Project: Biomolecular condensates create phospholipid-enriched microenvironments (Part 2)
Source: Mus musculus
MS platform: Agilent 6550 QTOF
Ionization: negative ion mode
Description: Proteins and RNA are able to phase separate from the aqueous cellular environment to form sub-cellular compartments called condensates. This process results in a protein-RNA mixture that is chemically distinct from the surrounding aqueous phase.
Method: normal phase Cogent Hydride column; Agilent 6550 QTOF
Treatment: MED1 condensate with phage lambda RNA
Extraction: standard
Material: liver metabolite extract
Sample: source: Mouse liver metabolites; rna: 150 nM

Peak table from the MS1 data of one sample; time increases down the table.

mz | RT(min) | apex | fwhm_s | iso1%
266.034 | 3.29 | 1.8e4 | 7 | -
302.007 | 3.29 | 1.7e4 | 5 | -
301.006 | 3.31 | 3.9e4 | 19 | -
223.025 | 3.33 | 2.8e4 | 11 | -
369.007 | 3.33 | 2.5e4 | 35 | -
136.007 | 3.33 | 1.8e4 | 10 | -
158.083 | 3.38 | 2.0e4 | 5 | -
334.062 | 3.38 | 1.9e4 | 13 | -
269.088 | 3.38 | 1.9e4 | 4 | -
294.890 | 3.46 | 3.9e4 | 33 | -
80.965 | 3.46 | 2.9e4 | 12 | -
193.036 | 3.46 | 2.8e4 | 18 | -
146.042 | 3.48 | 2.4e4 | 20 | -
337.077 | 3.53 | 4.0e4 | 14 | -
333.036 | 3.53 | 3.8e4 | 55 | -
332.174 | 3.54 | 2.5e4 | 31 | -
158.106 | 3.58 | 2.6e4 | 36 | -
317.006 | 3.61 | 2.0e4 | 24 | -
343.082 | 3.63 | 3.8e4 | 12 | -
114.934 | 3.63 | 3.1e4 | 107 | -
88.004 | 3.63 | 2.3e4 | 21 | -
460.115 | 3.68 | 2.4e4 | 14 | -
151.014 | 3.69 | 3.9e4 | 10 | -
255.233 | 3.69 | 3.2e4 | 34 | -
283.264 | 3.69 | 3.0e4 | 34 | -
619.288 | 3.71 | 2.4e4 | 10 | -
190.036 | 3.81 | 4.1e4 | 163 | -
105.019 | 3.82 | 3.2e4 | 10 | -
151.013 | 3.91 | 2.9e4 | 10 | -
238.093 | 3.96 | 2.5e4 | 8 | -
324.130 | 3.97 | 3.0e4 | 8 | -
239.023 | 4.06 | 4.6e4 | 67 | -
239.078 | 4.06 | 4.4e4 | 38 | -
103.004 | 4.06 | 2.9e4 | 19 | -
36.965 | 4.07 | 3.3e4 | 25 | -
370.869 | 4.07 | 2.6e4 | 13 | -
330.041 | 4.09 | 3.9e4 | 40 | -
85.029 | 4.09 | 3.3e4 | 25 | -
376.976 | 4.09 | 3.1e4 | 22 | -
87.009 | 4.11 | 4.1e4 | 41 | -
193.036 | 4.11 | 3.0e4 | 18 | -
463.188 | 4.14 | 4.1e4 | 69 | -
165.040 | 4.14 | 3.2e4 | 12 | -
547.169 | 4.14 | 2.8e4 | 9 | -
244.988 | 4.14 | 2.5e4 | 7 | -
361.007 | 4.16 | 2.7e4 | 43 | -
289.540 | 4.16 | 2.6e4 | 7 | -
220.988 | 4.16 | 2.5e4 | 5 | -
366.109 | 4.16 | 2.5e4 | 9 | -
262.972 | 4.17 | 3.6e4 | 32 | -
235.572 | 4.17 | 3.3e4 | 33 | -
331.035 | 4.19 | 3.5e4 | 23 | -
131.035 | 4.19 | 2.9e4 | 23 | -
331.031 | 4.34 | 2.3e4 | 10 | -
197.056 | 4.39 | 3.0e4 | 18 | -
226.996 | 4.39 | 2.7e4 | 57 | -
383.101 | 4.49 | 4.4e4 | 25 | -
262.974 | 4.50 | 2.6e4 | 18 | -
294.984 | 4.52 | 3.2e4 | 61 | -
180.991 | 4.54 | 2.2e4 | 7 | -
300.993 | 4.54 | 2.2e4 | 12 | -
118.991 | 4.58 | 4.6e4 | 107 | -
503.112 | 4.60 | 3.5e4 | 12 | -
134.895 | 4.60 | 3.4e4 | 48 | -
587.344 | 4.60 | 2.7e4 | 12 | -
136.008 | 4.65 | 2.5e4 | 9 | -
244.989 | 4.70 | 2.7e4 | 52 | -
114.934 | 4.73 | 3.3e4 | 56 | -
154.949 | 4.75 | 3.7e4 | 101 | -
514.284 | 4.80 | 2.5e4 | 27 | -
283.264 | 4.82 | 3.5e4 | 51 | -
195.906 | 4.82 | 3.4e4 | 60 | -
252.998 | 4.82 | 2.6e4 | 45 | -
330.042 | 4.82 | 2.3e4 | 11 | -
293.892 | 4.87 | 3.5e4 | 35 | -
369.007 | 4.88 | 2.3e4 | 18 | -
165.019 | 4.88 | 2.2e4 | 17 | -
255.233 | 4.90 | 4.4e4 | 78 | -
220.989 | 4.92 | 3.5e4 | 100 | -
192.991 | 4.92 | 2.7e4 | 60 | -
605.156 | 4.93 | 4.2e4 | 50 | -
294.890 | 4.97 | 2.7e4 | 20 | -
88.004 | 4.98 | 3.0e4 | 28 | -
181.072 | 5.05 | 2.9e4 | 11 | -
616.105 | 5.15 | 3.2e4 | 22 | -
533.102 | 5.18 | 2.7e4 | 12 | -
611.081 | 5.20 | 2.4e4 | 7 | -
192.991 | 5.20 | 2.2e4 | 8 | -
860.195 | 5.25 | 4.0e4 | 10 | -
168.015 | 5.25 | 3.9e4 | 13 | -
289.274 | 5.26 | 2.7e4 | 8 | -
187.073 | 5.35 | 4.3e4 | 170 | -
195.994 | 5.35 | 2.4e4 | 8 | -
143.082 | 5.36 | 3.0e4 | 59 | -
246.941 | 5.36 | 2.5e4 | 25 | -
158.106 | 5.40 | 4.6e4 | 75 | -
123.545 | 5.41 | 3.2e4 | 46 | -
333.038 | 5.50 | 4.0e4 | 118 | -
289.413 | 5.53 | 3.8e4 | 10 | -
573.127 | 5.58 | 2.8e4 | 8 | -
